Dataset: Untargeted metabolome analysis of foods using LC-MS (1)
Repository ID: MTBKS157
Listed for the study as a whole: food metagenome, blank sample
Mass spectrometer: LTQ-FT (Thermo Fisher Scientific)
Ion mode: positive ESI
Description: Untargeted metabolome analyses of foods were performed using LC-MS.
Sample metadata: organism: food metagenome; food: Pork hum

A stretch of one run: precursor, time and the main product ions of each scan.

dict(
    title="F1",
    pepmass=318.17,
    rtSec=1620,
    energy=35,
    peaks={201.22: 3.6, 229.00: 100.0, 297.32: 2.0, 300.14: 7.8, 309.28: 2.1}
)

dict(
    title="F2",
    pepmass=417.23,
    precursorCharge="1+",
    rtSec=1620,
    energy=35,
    peaks={171.01: 3.0, 183.57: 2.0, 199.10: 15.0, 219.03: 15.4, 312.25: 100.0, 316.19: 11.0, 330.28: 2.6, 371.18: 2.2, 381.13: 5.8, 383.70: 5.3, 384.34: 3.6, 395.56: 2.4, 399.28: 10.9, 404.06: 2.1, 405.04: 2.3, 407.72: 13.2, 408.40: 3.6, 409.63: 2.1}
)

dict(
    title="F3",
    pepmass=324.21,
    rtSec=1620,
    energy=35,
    peaks={212.09: 2.4, 268.15: 100.0, 312.72: 1.3}
)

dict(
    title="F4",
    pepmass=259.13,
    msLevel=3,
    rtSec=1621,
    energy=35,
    peaks={192.10: 9.2, 215.13: 42.3, 231.08: 100.0, 240.99: 4.1}
)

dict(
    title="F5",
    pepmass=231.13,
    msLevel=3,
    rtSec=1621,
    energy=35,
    peaks={142.85: 1.3, 148.99: 2.6, 160.09: 35.3, 185.97: 2.3, 213.23: 79.0, 214.19: 100.0}
)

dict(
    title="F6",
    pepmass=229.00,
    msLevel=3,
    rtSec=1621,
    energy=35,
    peaks={57.27: 2.9, 201.11: 100.0}
)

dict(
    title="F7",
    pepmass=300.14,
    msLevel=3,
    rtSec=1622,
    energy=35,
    peaks={147.16: 4.2, 183.22: 35.0, 202.15: 6.4, 210.81: 100.0, 215.24: 11.0, 229.20: 2.2, 254.05: 74.6, 255.16: 18.9, 258.68: 13.1, 281.96: 72.8, 282.60: 3.7}
)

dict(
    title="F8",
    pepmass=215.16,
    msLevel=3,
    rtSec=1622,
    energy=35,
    peaks={115.59: 3.0, 132.06: 14.9, 144.19: 3.8, 169.15: 24.6, 171.19: 7.1, 172.19: 9.4, 187.08: 100.0, 197.03: 32.0}
)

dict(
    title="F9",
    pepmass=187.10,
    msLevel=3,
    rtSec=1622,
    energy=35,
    peaks={73.76: 4.3, 83.06: 1.4, 83.97: 7.1, 85.98: 8.9, 87.07: 2.2, 97.76: 1.1, 100.96: 72.4, 109.17: 4.0, 119.10: 7.4, 126.03: 8.7, 131.06: 1.4, 142.07: 30.6, 143.05: 100.0, 145.17: 2.1, 152.07: 4.3, 169.20: 13.8}
)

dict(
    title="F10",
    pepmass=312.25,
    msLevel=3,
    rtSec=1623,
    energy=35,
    peaks={137.00: 2.7, 184.09: 1.9, 238.09: 20.4, 248.23: 35.2, 249.95: 15.0, 266.23: 15.8, 268.23: 30.9, 294.19: 100.0}
)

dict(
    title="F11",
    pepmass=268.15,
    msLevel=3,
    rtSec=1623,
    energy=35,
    peaks={212.11: 100.0, 252.23: 8.2}
)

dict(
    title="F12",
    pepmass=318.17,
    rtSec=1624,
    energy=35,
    peaks={201.09: 5.1, 229.03: 100.0, 281.79: 2.3, 288.12: 2.6, 297.30: 5.4, 297.91: 1.7, 300.09: 13.2, 309.21: 5.6}
)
